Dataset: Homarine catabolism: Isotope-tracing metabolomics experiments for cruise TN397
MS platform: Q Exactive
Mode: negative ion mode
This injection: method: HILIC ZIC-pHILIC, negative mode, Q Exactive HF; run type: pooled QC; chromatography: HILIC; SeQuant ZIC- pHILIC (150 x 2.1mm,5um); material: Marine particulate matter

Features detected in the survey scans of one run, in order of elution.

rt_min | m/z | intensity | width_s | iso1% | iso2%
2.69 | 149.0824 | 7.6e4 | 19 | - | -
2.69 | 218.1047 | 5.1e4 | 8 | - | -
2.69 | 176.0571 | 5.1e4 | 4 | - | -
2.69 | 83.0433 | 5.1e4 | 24 | - | -
2.69 | 132.0193 | 4.8e4 | 14 | - | -
2.71 | 125.0710 | 4.5e4 | 21 | - | -
2.72 | 115.0138 | 6.2e4 | 12 | - | -
2.72 | 222.9696 | 4.7e4 | 14 | - | -
2.74 | 125.0346 | 2.1e5 | 14 | - | -
2.74 | 80.0106 | 5.1e4 | 11 | - | -
2.77 | 61.0011 | 4.3e5 | 5 | - | -
2.77 | 311.1690 | 4.7e4 | 8 | - | -
2.78 | 61.0366 | 1.0e5 | 45 | - | -
2.78 | 238.1275 | 4.1e4 | 17 | - | -
2.78 | 151.0391 | 4.0e4 | 7 | - | -
2.81 | 174.0666 | 8.4e4 | 26 | - | -
2.81 | 112.0142 | 4.0e4 | 15 | - | -
2.83 | 138.0300 | 7.5e4 | 75 | - | -
2.83 | 203.0933 | 6.9e4 | 38 | - | -
2.83 | 99.0552 | 6.8e4 | 29 | - | -
2.83 | 126.0298 | 6.6e4 | 6 | - | -
2.83 | 137.0711 | 5.5e4 | 8 | - | -
2.83 | 151.0505 | 5.2e4 | 6 | - | -
2.84 | 117.0194 | 9.2e4 | 11 | - | -
2.84 | 169.0513 | 6.8e4 | 26 | - | -
2.84 | 208.1100 | 5.8e4 | 9 | - | -
2.86 | 162.0665 | 2.2e5 | 9 | - | -
2.86 | 148.0620 | 1.6e5 | 11 | - | -
2.86 | 133.0397 | 1.5e5 | 9 | - | -
2.86 | 119.0240 | 1.1e5 | 10 | - | -
2.86 | 110.0712 | 8.4e4 | 6 | - | -
2.86 | 239.1062 | 7.2e4 | 107 | - | -
2.86 | 336.3276 | 6.6e4 | 33 | - | -
2.86 | 176.0823 | 6.3e4 | 29 | - | -
2.86 | 211.0734 | 5.8e4 | 24 | - | -
2.86 | 191.0567 | 4.6e4 | 7 | - | -
2.86 | 147.0556 | 4.6e4 | 6 | - | -
2.86 | 108.0444 | 4.5e4 | 7 | - | -
2.86 | 178.0727 | 4.3e4 | 6 | - | -
2.86 | 227.1048 | 4.0e4 | 15 | - | -
2.87 | 80.0242 | 8.5e4 | 9 | - | -
2.87 | 213.0734 | 8.1e4 | 7 | - | -
2.87 | 178.0615 | 4.9e4 | 6 | - | -
2.87 | 199.0616 | 4.8e4 | 15 | - | -
2.89 | 119.0352 | 7.5e4 | 9 | - | -
2.89 | 213.0888 | 7.1e4 | 8 | - | -
2.89 | 229.0843 | 6.8e4 | 14 | - | -
2.89 | 241.0837 | 5.9e4 | 5 | - | -
2.89 | 227.2016 | 4.1e4 | 9 | - | -
2.90 | 122.0349 | 4.1e5 | 14 | - | -
2.90 | 90.0086 | 3.9e5 | 9 | - | -
2.90 | 93.0082 | 3.1e5 | 9 | - | -
2.90 | 108.0192 | 2.8e5 | 28 | - | -
2.90 | 116.0243 | 2.7e5 | 4 | - | -
2.90 | 144.0558 | 2.4e5 | 9 | - | -
2.90 | 146.0714 | 2.4e5 | 8 | - | -
2.90 | 108.0386 | 1.2e5 | 7 | - | -
2.90 | 84.0443 | 8.6e4 | 38 | - | -
2.90 | 68.0242 | 7.5e4 | 21 | - | -
2.90 | 146.0544 | 7.0e4 | 32 | - | -
2.90 | 123.0189 | 6.7e4 | 53 | - | -
2.90 | 101.0345 | 6.0e4 | 7 | - | -
2.90 | 228.0888 | 5.9e4 | 9 | - | -
2.90 | 187.0732 | 5.8e4 | 6 | - | -
2.90 | 193.0727 | 5.2e4 | 7 | - | -
2.90 | 136.9475 | 4.4e4 | 24 | - | -
2.92 | 61.0430 | 5.8e4 | 9 | - | -
2.94 | 222.9696 | 4.2e4 | 4 | - | -
2.95 | 226.9751 | 4.9e4 | 21 | - | -
2.95 | 114.0550 | 3.8e4 | 7 | - | -
2.97 | 121.0285 | 2.5e5 | 70 | - | -
3.01 | 61.0175 | 4.3e5 | 7 | - | -
3.03 | 97.0396 | 4.1e5 | 28 | - | -
3.03 | 177.0775 | 2.7e5 | 17 | - | -
3.03 | 149.0460 | 2.3e5 | 17 | - | -
3.03 | 121.0397 | 2.2e5 | 12 | - | -
3.03 | 161.0460 | 1.6e5 | 7 | - | -
3.03 | 173.0456 | 1.6e5 | 16 | - | -
3.03 | 160.0621 | 1.6e5 | 16 | - | -
3.03 | 187.0618 | 1.5e5 | 18 | - | -
3.03 | 135.0302 | 1.3e5 | 20 | - | -
3.03 | 185.0826 | 1.1e5 | 5 | - | -
3.03 | 213.0889 | 1.1e5 | 44 | - | -
3.03 | 147.0303 | 1.1e5 | 14 | - | -
3.03 | 140.0456 | 1.1e5 | 20 | - | -
3.03 | 191.0933 | 1.0e5 | 7 | - | -
3.03 | 117.0197 | 1.0e5 | 13 | - | -
3.03 | 127.0503 | 1.0e5 | 22 | - | -
3.03 | 119.0353 | 9.9e4 | 7 | - | -
3.03 | 179.0568 | 9.7e4 | 7 | - | -
3.03 | 85.0395 | 9.1e4 | 9 | - | -
3.03 | 248.7662 | 8.5e4 | 15 | - | -
3.03 | 188.0573 | 8.1e4 | 15 | - | -
3.03 | 199.0734 | 8.0e4 | 30 | - | -
3.03 | 158.0715 | 8.0e4 | 59 | - | -
3.03 | 176.0572 | 7.9e4 | 9 | - | -
3.03 | 143.0350 | 7.7e4 | 13 | - | -
3.03 | 146.0462 | 7.3e4 | 25 | - | -
3.03 | 210.0783 | 7.1e4 | 8 | - | -
3.03 | 121.0590 | 7.0e4 | 32 | - | -
3.03 | 238.1276 | 6.4e4 | 11 | - | -
3.03 | 137.0710 | 6.1e4 | 11 | - | -
3.03 | 112.0141 | 5.7e4 | 15 | - | -
3.03 | 237.0893 | 5.6e4 | 5 | - | -
3.03 | 164.0570 | 5.3e4 | 7 | - | -
3.03 | 93.0195 | 4.3e4 | 14 | - | -
3.04 | 94.0399 | 1.1e5 | 6 | - | -
3.04 | 79.0289 | 9.8e4 | 15 | - | -
3.04 | 99.0440 | 4.4e4 | 15 | - | -
3.06 | 80.0242 | 9.7e4 | 23 | - | -
3.06 | 196.0624 | 7.1e4 | 29 | - | -
3.06 | 473.2831 | 4.0e4 | 5 | - | -
3.07 | 93.0447 | 1.1e5 | 29 | - | -
3.09 | 99.0076 | 5.3e4 | 35 | - | -
3.09 | 187.1083 | 4.5e4 | 25 | - | -
3.09 | 248.9009 | 4.2e4 | 12 | - | -
3.11 | 122.0348 | 2.8e5 | 5 | - | -
3.11 | 69.0082 | 2.3e5 | 40 | - | -
3.11 | 83.0433 | 5.5e4 | 14 | - | -
3.11 | 191.0565 | 4.5e4 | 12 | - | -
3.11 | 178.0616 | 4.2e4 | 10 | - | -
3.12 | 137.0347 | 1.7e5 | 18 | - | -
3.12 | 192.9129 | 9.7e4 | 10 | - | -
3.12 | 139.0504 | 7.9e4 | 52 | - | -
3.12 | 115.0057 | 4.5e4 | 9 | - | -
3.15 | 194.9099 | 5.9e4 | 7 | - | -
3.15 | 85.0031 | 4.1e4 | 11 | - | -
3.17 | 151.0616 | 9.2e4 | 68 | - | -
3.17 | 193.0725 | 3.7e4 | 5 | - | -
3.18 | 143.0705 | 5.8e4 | 13 | - | -
3.18 | 221.1545 | 5.8e4 | 37 | - | -
3.20 | 137.0459 | 1.0e5 | 9 | - | -
3.20 | 222.9698 | 7.8e4 | 14 | - | -
3.20 | 238.1275 | 5.2e4 | 5 | - | -
3.23 | 235.1212 | 9.9e4 | 40 | - | -
3.23 | 91.0389 | 7.3e4 | 93 | - | -
3.23 | 311.1692 | 5.6e4 | 16 | - | -
3.26 | 249.1782 | 6.2e4 | 12 | - | -
3.26 | 160.9717 | 6.0e4 | 10 | - | -
3.26 | 337.9063 | 4.0e4 | 6 | - | -
3.28 | 248.7661 | 7.3e4 | 12 | - | -
3.28 | 124.0541 | 6.1e4 | 24 | - | -
3.28 | 226.9690 | 4.4e4 | 8 | - | -
3.29 | 122.0349 | 4.1e5 | 20 | - | -
3.29 | 146.0351 | 1.2e5 | 9 | - | -
3.29 | 160.0509 | 1.2e5 | 6 | - | -
3.29 | 101.0345 | 7.9e4 | 26 | - | -
3.29 | 199.0734 | 6.8e4 | 13 | - | -
3.29 | 93.0193 | 5.5e4 | 11 | - | -
3.29 | 151.0393 | 4.7e4 | 14 | - | -
3.29 | 115.0026 | 4.1e4 | 13 | - | -
3.31 | 164.0710 | 9.8e4 | 45 | - | -
3.32 | 110.9746 | 2.3e5 | 16 | - | -
3.32 | 143.0352 | 8.5e4 | 6 | - | -
3.32 | 96.0444 | 5.4e4 | 40 | - | -
3.32 | 111.0077 | 5.3e4 | 30 | - | -
3.32 | 126.0299 | 5.3e4 | 17 | - | -
3.32 | 117.0546 | 5.0e4 | 20 | - | -
3.32 | 99.0440 | 4.2e4 | 7 | - | -
3.34 | 68.0242 | 8.9e4 | 18 | - | -
3.34 | 174.0666 | 8.0e4 | 9 | - | -
3.34 | 94.0035 | 8.0e4 | 23 | - | -
3.34 | 164.0458 | 7.6e4 | 11 | - | -
3.34 | 176.0823 | 7.0e4 | 15 | - | -
3.34 | 123.0189 | 6.6e4 | 27 | - | -
3.34 | 217.1193 | 6.5e4 | 28 | - | -
3.34 | 155.0355 | 6.0e4 | 12 | - | -
3.34 | 119.0353 | 5.9e4 | 9 | - | -
3.34 | 110.0712 | 5.2e4 | 18 | - | -
3.34 | 176.0572 | 4.7e4 | 8 | - | -
3.35 | 82.9530 | 4.2e5 | 11 | - | -
3.35 | 84.9500 | 1.7e5 | 10 | - | -
3.35 | 80.0106 | 5.4e4 | 5 | - | -
3.35 | 124.0090 | 4.3e4 | 5 | - | -
3.37 | 122.0237 | 3.9e5 | 19 | - | -
3.38 | 111.0553 | 4.5e5 | 52 | - | -
3.38 | 61.0271 | 1.2e5 | 30 | - | -
3.38 | 196.0625 | 7.8e4 | 9 | - | -
3.38 | 169.0512 | 5.8e4 | 10 | - | -
3.38 | 119.0478 | 5.6e4 | 6 | - | -
3.40 | 108.0192 | 1.9e5 | 6 | - | -
3.40 | 188.0573 | 7.7e4 | 8 | - | -
3.41 | 119.0240 | 1.3e5 | 12 | - | -
3.41 | 143.0705 | 5.5e4 | 15 | - | -
3.41 | 93.0193 | 5.1e4 | 6 | - | -
3.41 | 137.0711 | 4.7e4 | 6 | - | -
3.43 | 155.0011 | 9.1e4 | 17 | - | -
3.43 | 239.1129 | 5.3e4 | 104 | - | -
3.45 | 214.0780 | 6.0e4 | 11 | - | -
3.45 | 93.0002 | 5.8e4 | 19 | - | -
3.46 | 205.1594 | 1.7e5 | 243 | - | -
3.46 | 138.0187 | 1.1e5 | 20 | - | -
3.46 | 61.0047 | 6.4e4 | 18 | - | -
3.48 | 103.0389 | 3.1e5 | 20 | - | -
3.48 | 214.0806 | 1.1e5 | 88 | - | -
3.48 | 228.0695 | 5.6e4 | 17 | - | -
3.48 | 473.2830 | 4.8e4 | 14 | - | -
3.49 | 125.0710 | 7.8e4 | 30 | - | -
3.49 | 83.0433 | 4.1e4 | 16 | - | -
3.51 | 215.0095 | 5.0e4 | 12 | - | -
3.52 | 87.0076 | 2.6e5 | 43 | - | -
3.52 | 139.0060 | 5.8e4 | 21 | - | -
3.54 | 87.0440 | 4.5e5 | 25 | - | -
3.54 | 93.0334 | 2.8e5 | 5 | - | -
3.55 | 61.0360 | 1.4e5 | 21 | - | -
3.55 | 111.0077 | 5.8e4 | 19 | - | -
3.57 | 115.0390 | 3.7e5 | 23 | - | -
3.57 | 122.0349 | 3.1e5 | 4 | - | -
3.57 | 207.0877 | 4.9e4 | 11 | - | -
3.57 | 230.1046 | 4.8e4 | 13 | - | -
3.58 | 115.0291 | 7.0e4 | 8 | - | -
3.58 | 188.0572 | 5.4e4 | 7 | - | -
3.58 | 169.0513 | 4.4e4 | 7 | - | -
3.58 | 119.0354 | 4.0e4 | 6 | - | -
3.60 | 66.0085 | 4.5e5 | 8 | - | -
3.60 | 93.0083 | 2.7e5 | 8 | - | -
3.60 | 216.0889 | 1.2e5 | 9 | - | -
3.60 | 187.0732 | 9.5e4 | 32 | - | -
3.60 | 156.0559 | 8.7e4 | 12 | - | -
3.60 | 73.0157 | 8.5e4 | 22 | - | -
3.60 | 94.0035 | 8.0e4 | 24 | - | -
3.60 | 152.0458 | 7.5e4 | 11 | - | -
3.60 | 146.0463 | 7.4e4 | 33 | - | -
3.60 | 100.0029 | 7.0e4 | 52 | - | -
3.60 | 164.0459 | 6.8e4 | 14 | - | -
3.60 | 101.0345 | 6.2e4 | 31 | - | -
3.60 | 113.0233 | 4.8e4 | 24 | - | -
3.60 | 137.0711 | 4.4e4 | 16 | - | -
3.62 | 117.0197 | 9.5e4 | 13 | - | -
3.62 | 158.0715 | 6.7e4 | 12 | - | -
3.62 | 112.0393 | 5.6e4 | 48 | - | -
3.62 | 79.9562 | 5.5e4 | 17 | - | -
3.62 | 88.0393 | 5.3e4 | 16 | - | -
3.62 | 147.0304 | 4.9e4 | 7 | - | -
3.62 | 178.0616 | 4.7e4 | 8 | - | -
3.63 | 170.9962 | 7.0e4 | 61 | - | -
3.63 | 249.0462 | 4.5e4 | 7 | - | -
3.65 | 137.0459 | 6.1e4 | 13 | - | -
3.68 | 61.0097 | 5.2e4 | 8 | - | -
3.69 | 61.0028 | 9.7e4 | 7 | - | -
3.69 | 152.0379 | 4.4e4 | 9 | - | -
3.71 | 172.9573 | 9.5e4 | 44 | - | -
3.71 | 213.0735 | 8.5e4 | 11 | - | -
3.71 | 112.0505 | 4.7e4 | 27 | - | -
3.72 | 249.0981 | 5.9e4 | 47 | - | -
3.74 | 293.1763 | 7.3e4 | 37 | - | -
3.74 | 157.0113 | 4.8e4 | 14 | - | -
3.74 | 337.9063 | 4.8e4 | 24 | - | -
3.75 | 187.1083 | 6.1e4 | 21 | - | -
3.77 | 221.1545 | 8.3e4 | 41 | - | -
3.77 | 473.2832 | 5.7e4 | 21 | - | -
3.81 | 208.1101 | 1.0e5 | 20 | - | -
3.81 | 84.0272 | 9.3e4 | 29 | - | -
3.81 | 238.1274 | 6.9e4 | 20 | - | -
3.81 | 80.0242 | 6.3e4 | 15 | - | -
3.81 | 111.9364 | 3.7e4 | 10 | - | -
3.83 | 147.0304 | 3.9e4 | 6 | - | -
3.83 | 249.1831 | 3.7e4 | 8 | - | -
3.84 | 207.0659 | 4.2e5 | 6 | - | -
3.84 | 215.0925 | 1.2e5 | 7 | - | -
3.86 | 134.0462 | 1.5e5 | 29 | - | -
3.86 | 163.0757 | 1.0e5 | 5 | - | -
3.86 | 93.0003 | 4.1e4 | 8 | - | -
3.87 | 156.0559 | 1.0e5 | 16 | - | -
3.87 | 115.0291 | 8.1e4 | 17 | - | -
3.87 | 199.0734 | 7.1e4 | 16 | - | -
3.87 | 174.0666 | 6.3e4 | 40 | - | -
3.87 | 196.0624 | 6.3e4 | 6 | - | -
3.87 | 126.0299 | 5.4e4 | 24 | - | -
3.87 | 99.0552 | 5.4e4 | 14 | - | -
3.87 | 137.0539 | 3.9e4 | 6 | - | -
3.89 | 211.0973 | 2.0e5 | 5 | - | -
3.90 | 129.0183 | 1.7e5 | 21 | - | -
3.90 | 205.0723 | 4.4e4 | 12 | - | -
3.92 | 142.0401 | 9.0e4 | 13 | - | -
3.92 | 112.0393 | 5.2e4 | 11 | - | -
3.92 | 220.0837 | 4.7e4 | 8 | - | -
3.94 | 61.9981 | 1.2e5 | 5 | - | -
3.94 | 155.0354 | 7.1e4 | 15 | - | -
3.94 | 228.0887 | 5.4e4 | 7 | - | -
3.94 | 96.0444 | 4.1e4 | 6 | - | -
3.95 | 61.1154 | 2.6e5 | 8 | - | -
3.95 | 235.9534 | 8.0e4 | 16 | - | -
3.95 | 215.0095 | 5.1e4 | 7 | - | -
3.97 | 61.0040 | 1.2e5 | 21 | - | -
3.97 | 139.9372 | 1.0e5 | 53 | - | -
3.98 | 61.0360 | 1.5e5 | 26 | - | -
4.00 | 122.0348 | 3.9e5 | 5 | - | -
4.00 | 86.0236 | 3.2e5 | 219 | - | -
4.00 | 84.0443 | 9.9e4 | 21 | - | -
4.00 | 61.0086 | 5.6e4 | 5 | - | -
4.00 | 222.9695 | 4.1e4 | 7 | - | -
4.01 | 61.0270 | 1.2e5 | 37 | - | -
4.01 | 117.0195 | 8.0e4 | 17 | - | -
4.01 | 125.0710 | 7.3e4 | 21 | - | -
4.01 | 100.0029 | 7.1e4 | 22 | - | -
4.01 | 123.0189 | 5.4e4 | 15 | - | -
4.01 | 117.0546 | 4.4e4 | 39 | - | -
4.01 | 131.0435 | 3.8e4 | 8 | - | -
4.03 | 93.0334 | 3.4e5 | 160 | - | -
4.03 | 122.0713 | 1.0e5 | 7 | - | -
4.03 | 119.0353 | 7.7e4 | 5 | - | -
4.03 | 248.7664 | 7.2e4 | 35 | - | -
4.03 | 227.2017 | 6.4e4 | 8 | - | -
4.06 | 249.9702 | 2.2e5 | 282 | - | -
4.06 | 225.0891 | 1.4e5 | 13 | - | -
4.06 | 173.0461 | 1.2e5 | 16 | - | -
4.06 | 213.0892 | 1.1e5 | 18 | - | -
4.06 | 191.0932 | 1.0e5 | 6 | - | -
4.06 | 158.0715 | 7.9e4 | 15 | - | -
4.06 | 164.0457 | 7.1e4 | 22 | - | -
4.06 | 201.0777 | 6.9e4 | 10 | - | -
4.06 | 203.0933 | 6.3e4 | 35 | - | -
4.06 | 188.0573 | 5.8e4 | 24 | - | -
4.06 | 124.0583 | 5.8e4 | 21 | - | -
4.06 | 96.0443 | 5.5e4 | 7 | - | -
4.07 | 62.0125 | 2.3e5 | 9 | - | -
4.07 | 143.1068 | 1.6e5 | 188 | - | -
4.07 | 61.9981 | 1.3e5 | 26 | - | -
4.07 | 249.1782 | 6.8e4 | 5 | - | -
4.09 | 76.9868 | 3.1e5 | 9 | - | -
4.09 | 146.9650 | 2.0e5 | 7 | - | -
4.09 | 256.2363 | 1.6e5 | 258 | - | -
4.09 | 76.0028 | 1.0e5 | 26 | - | -
4.09 | 72.9919 | 7.1e4 | 54 | - | -
4.10 | 62.1137 | 7.4e4 | 8 | - | -
4.10 | 196.0625 | 6.8e4 | 7 | - | -
4.12 | 111.0189 | 2.6e5 | 23 | - | -
4.12 | 273.0766 | 1.3e5 | 17 | - | -
4.13 | 61.2216 | 7.0e4 | 8 | - | -
4.15 | 62.9842 | 3.5e5 | 15 | - | -
4.15 | 134.0588 | 8.8e4 | 24 | - | -
4.15 | 115.0058 | 7.1e4 | 15 | - | -
4.18 | 124.9830 | 8.4e4 | 15 | - | -
4.18 | 124.0151 | 5.9e4 | 21 | - | -
4.19 | 209.9487 | 2.5e5 | 10 | - | -
4.19 | 146.9651 | 2.3e5 | 11 | - | -
4.19 | 114.9352 | 1.3e5 | 51 | - | -
4.21 | 293.1764 | 8.2e4 | 25 | - | -
4.22 | 80.0242 | 4.2e4 | 5 | - | -
4.24 | 161.0825 | 2.0e5 | 7 | - | -
4.24 | 162.0778 | 1.8e5 | 6 | - | -
4.24 | 104.0243 | 1.4e5 | 27 | - | -
4.24 | 142.0401 | 1.1e5 | 13 | - | -
4.24 | 151.0617 | 8.1e4 | 9 | - | -
4.24 | 199.1699 | 7.0e4 | 9 | - | -
4.24 | 139.0504 | 5.7e4 | 5 | - | -
4.24 | 103.0389 | 5.6e4 | 11 | - | -
4.25 | 172.0622 | 2.3e5 | 6 | - | -
4.25 | 89.0133 | 2.2e5 | 27 | - | -
4.25 | 198.0781 | 1.9e5 | 6 | - | -
4.25 | 189.0777 | 1.5e5 | 6 | - | -
4.25 | 148.0620 | 1.2e5 | 40 | - | -
4.25 | 210.0783 | 8.8e4 | 24 | - | -
4.25 | 115.0291 | 8.7e4 | 33 | - | -
4.25 | 191.0932 | 7.2e4 | 27 | - | -
4.25 | 235.9534 | 5.5e4 | 13 | - | -
4.25 | 187.0732 | 5.2e4 | 6 | - | -
4.27 | 107.0370 | 2.5e5 | 6 | - | -
4.27 | 135.0554 | 1.6e5 | 37 | - | -
4.27 | 156.0559 | 1.3e5 | 5 | - | -
4.27 | 187.0619 | 1.3e5 | 8 | - | -
4.27 | 202.0730 | 1.3e5 | 39 | - | -
4.27 | 155.0356 | 1.3e5 | 6 | - | -
4.27 | 183.0670 | 1.0e5 | 9 | - | -
4.27 | 216.0889 | 1.0e5 | 24 | - | -
4.27 | 174.0666 | 9.2e4 | 18 | - | -
4.27 | 143.0355 | 8.4e4 | 14 | - | -
4.27 | 196.0624 | 8.3e4 | 27 | - | -
4.27 | 201.0889 | 7.4e4 | 22 | - | -
4.27 | 117.0546 | 5.2e4 | 38 | - | -
4.32 | 248.7666 | 1.0e5 | 3 | - | -
4.32 | 249.1779 | 7.7e4 | 13 | - | -
4.32 | 105.9823 | 7.6e4 | 13 | - | -
4.32 | 211.9121 | 6.2e4 | 13 | - | -
4.32 | 221.1544 | 5.7e4 | 6 | - | -
4.32 | 112.0141 | 5.1e4 | 6 | - | -
4.32 | 248.9004 | 4.2e4 | 15 | - | -
4.33 | 110.0430 | 1.5e5 | 34 | - | -
4.33 | 184.0623 | 1.4e5 | 9 | - | -
4.33 | 146.0463 | 9.1e4 | 8 | - | -
4.33 | 77.9685 | 6.2e4 | 7 | - | -
4.33 | 99.0076 | 4.7e4 | 6 | - | -
4.33 | 110.0713 | 4.4e4 | 8 | - | -
4.33 | 124.0594 | 4.0e4 | 7 | - | -
4.36 | 116.0343 | 4.4e4 | 13 | - | -
4.38 | 230.1047 | 5.4e4 | 8 | - | -
4.39 | 112.0394 | 1.1e5 | 5 | - | -
4.39 | 112.0505 | 9.7e4 | 8 | - | -
4.39 | 124.0144 | 5.5e4 | 4 | - | -
4.39 | 119.0478 | 5.0e4 | 22 | - | -
4.41 | 122.0349 | 4.2e5 | 21 | - | -
4.41 | 97.0396 | 3.5e5 | 21 | - | -
4.41 | 135.0667 | 2.5e5 | 26 | - | -
4.41 | 121.0397 | 1.8e5 | 21 | - | -
4.41 | 104.0243 | 1.7e5 | 5 | - | -
4.41 | 140.0456 | 7.8e4 | 23 | - | -
4.41 | 187.0732 | 6.6e4 | 20 | - | -
4.41 | 226.9555 | 5.1e4 | 10 | - | -
4.42 | 138.0300 | 8.4e4 | 29 | - | -
